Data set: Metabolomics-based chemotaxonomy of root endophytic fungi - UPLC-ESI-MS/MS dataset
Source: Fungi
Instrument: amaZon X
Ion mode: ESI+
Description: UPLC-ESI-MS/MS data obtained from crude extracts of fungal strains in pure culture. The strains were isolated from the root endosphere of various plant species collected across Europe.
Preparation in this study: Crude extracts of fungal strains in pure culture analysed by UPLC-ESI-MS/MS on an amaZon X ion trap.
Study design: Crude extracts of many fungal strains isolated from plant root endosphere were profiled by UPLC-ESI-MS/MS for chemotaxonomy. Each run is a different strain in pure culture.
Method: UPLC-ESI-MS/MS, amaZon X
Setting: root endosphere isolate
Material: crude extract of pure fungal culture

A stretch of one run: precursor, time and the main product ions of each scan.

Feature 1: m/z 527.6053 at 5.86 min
194.866		4
210.998		3
243.897		2
270.924		4
273.011		12
277.082		6
287.010		4
305.836		3
336.963		9
352.975		7
353.917		3
354.939		53
356.004		4
367.011		22
367.988		5
419.078		3
439.020		10
441.026		47
457.003		78
457.966		16
458.073		3
459.109		5
467.991		3
491.003		3
509.145		100
510.177		34
511.209		2
512.147		3

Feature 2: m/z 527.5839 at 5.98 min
190.835		12
197.084		14
279.021		22
292.897		35
315.991		11
322.741		16
333.865		23
336.958		16
354.083		13
355.017		58
359.146		11
372.928		31
407.116		16
426.116		29
441.054		62
457.146		12
464.991		15
473.963		14
477.053		19
481.054		50
492.084		11
493.147		27
507.913		33
508.081		16
509.072		100
510.148		36
510.441		14
513.804		18

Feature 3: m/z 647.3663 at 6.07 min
200.959		17
352.834		10
385.272		18
395.959		11
398.262		15
398.772		14
466.928		13
472.163		15
553.959		11
557.138		10
557.312		12
559.206		21
565.116		14
583.210		16
588.053		15
601.263		10
602.237		18
603.269		100
604.025		10
604.217		13
612.928		10
616.057		16
617.083		10
619.290		11
629.181		48
629.870		12
630.165		54
631.205		18

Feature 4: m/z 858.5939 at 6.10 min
398.156		100
399.130		14
412.178		3
469.173		3
518.992		4
525.990		4
540.022		5
584.959		6
702.071		5
704.241		5
742.306		4
744.074		5
754.991		4
776.085		5
786.178		5
794.279		3
797.114		4
798.009		4
799.082		5
800.181		5
813.457		5
821.159		6
824.104		4
838.928		30
839.145		18
839.449		6
840.110		15
841.204		4

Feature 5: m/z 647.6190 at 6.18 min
332.080		2
391.210		2
414.834		3
500.168		7
506.128		4
528.100		4
534.084		3
546.178		3
557.151		22
558.177		7
575.217		6
585.248		17
586.148		4
586.834		2
601.250		13
602.254		2
603.213		100
604.218		31
605.136		7
611.255		12
612.148		4
619.302		18
620.252		4
629.238		68
630.232		25
631.263		4

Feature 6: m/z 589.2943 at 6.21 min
182.082		8
208.943		17
209.897		14
267.967		14
292.984		8
321.151		10
321.653		15
321.959		100
322.855		28
381.051		12
389.147		9
393.021		70
393.966		19
405.049		16
426.928		9
447.115		7
476.076		10
501.990		7
505.056		9
520.303		11
528.958		24
545.142		13
547.002		10
557.117		24
558.068		12
560.137		13
571.889		7
572.899		7

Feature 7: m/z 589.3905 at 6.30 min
181.118		6
200.959		2
209.016		4
231.111		3
269.022		4
269.897		3
286.897		2
320.935		4
321.737		5
322.003		9
380.876		6
392.992		26
469.084		2
506.187		3
508.014		2
511.116		4
517.036		4
517.865		3
520.928		3
529.020		3
530.948		100
547.243		3
555.023		3
559.986		4
561.022		2
569.938		6
570.226		3
573.005		50

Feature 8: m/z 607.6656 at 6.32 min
169.022		14
226.990		11
305.803		15
316.928		7
334.959		7
376.960		12
398.334		9
428.775		6
472.023		18
495.872		7
502.303		7
519.803		9
528.941		13
548.976		23
550.053		8
559.990		10
562.128		8
572.210		7
573.772		10
574.928		8
575.897		15
579.243		7
588.252		7
589.143		100
589.325		18
590.281		25
591.019		17
591.316		8

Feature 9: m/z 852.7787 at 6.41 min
307.928		9
398.112		16
418.959		8
438.084		18
543.102		14
545.150		8
560.460		10
569.914		10
570.745		10
575.163		7
706.336		100
706.428		19
707.323		66
707.503		8
708.378		36
736.116		8
737.308		7
751.299		13
790.933		11
795.027		9
817.166		13
833.056		20
833.292		14
834.065		11
834.325		12
835.042		8
835.462		8
836.139		21

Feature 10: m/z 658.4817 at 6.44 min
300.116		13
310.022		10
327.917		45
349.962		12
358.959		18
373.928		11
403.803		12
472.022		11
513.085		10
537.906		100
554.086		12
560.088		10
574.927		10
593.085		12
601.147		20
611.272		15
612.209		11
615.176		34
615.827		13
616.049		12
616.297		10
617.158		14
624.964		20
639.281		15
639.991		28
640.354		16
640.835		11
641.226		17

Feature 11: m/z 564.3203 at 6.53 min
401.886		4
429.883		3
447.868		17
448.834		3
462.835		2
470.824		2
477.768		5
477.990		4
478.852		6
501.728		3
502.901		3
504.919		3
519.930		100
520.863		28
521.964		27
523.033		5
523.963		3
528.947		5
536.960		3
546.896		4

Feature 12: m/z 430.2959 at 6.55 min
168.926		3
179.959		2
180.992		5
270.833		4
272.963		100
274.080		8
360.427		4
394.990		11
412.115		5
